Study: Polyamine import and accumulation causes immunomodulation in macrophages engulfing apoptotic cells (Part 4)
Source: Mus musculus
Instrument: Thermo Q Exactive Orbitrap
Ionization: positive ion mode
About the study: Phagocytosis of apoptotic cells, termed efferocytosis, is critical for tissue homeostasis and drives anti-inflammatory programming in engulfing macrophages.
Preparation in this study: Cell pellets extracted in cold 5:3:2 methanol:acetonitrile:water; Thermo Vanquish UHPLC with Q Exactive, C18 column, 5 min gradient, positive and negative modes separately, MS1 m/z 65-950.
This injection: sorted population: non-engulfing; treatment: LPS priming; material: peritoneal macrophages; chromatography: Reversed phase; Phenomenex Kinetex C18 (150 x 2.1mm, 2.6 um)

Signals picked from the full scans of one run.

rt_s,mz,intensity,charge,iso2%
144,67.030,2.0e4,-,-
144,480.156,9.7e4,1,-
144,100.059,7.1e4,-,-
144,463.129,6.8e4,1,-
144,502.373,4.8e4,-,-
144,414.320,3.8e4,1,-
144,181.072,3.7e4,-,-
144,172.133,3.5e4,-,-
144,170.056,2.7e4,-,-
144,370.294,2.5e4,-,-
144,225.098,2.6e4,-,-
145,99.052,2.3e4,-,-
145,71.061,1.3e6,-,-
145,100.060,1.4e5,-,-
145,526.291,4.7e4,-,-
145,128.118,1.1e5,-,-
145,124.083,5.2e4,-,-
145,83.082,3.2e4,-,-
146,112.051,4.5e5,-,-
147,74.097,1.3e6,-,-
147,144.982,4.9e5,-,-
147,146.980,2.2e5,-,-
147,706.535,2.3e4,-,-
147,110.522,2.2e4,-,-
147,782.567,4.5e4,-,-
147,228.232,7.5e4,-,-
148,84.064,1.1e6,-,-
148,116.107,7.7e4,-,-
148,784.583,4.7e4,-,-
148,378.320,1.5e5,1,-
148,406.351,2.1e4,-,-
148,814.628,2.1e4,-,-
149,170.096,7.8e5,-,-
149,254.247,6.8e5,1,-
149,132.531,1.9e4,-,-
149,76.040,1.1e6,-,-
149,140.076,5.8e4,-,-
149,113.067,4.6e4,-,-
149,110.522,2.7e4,-,-
149,132.056,2.0e4,-,-
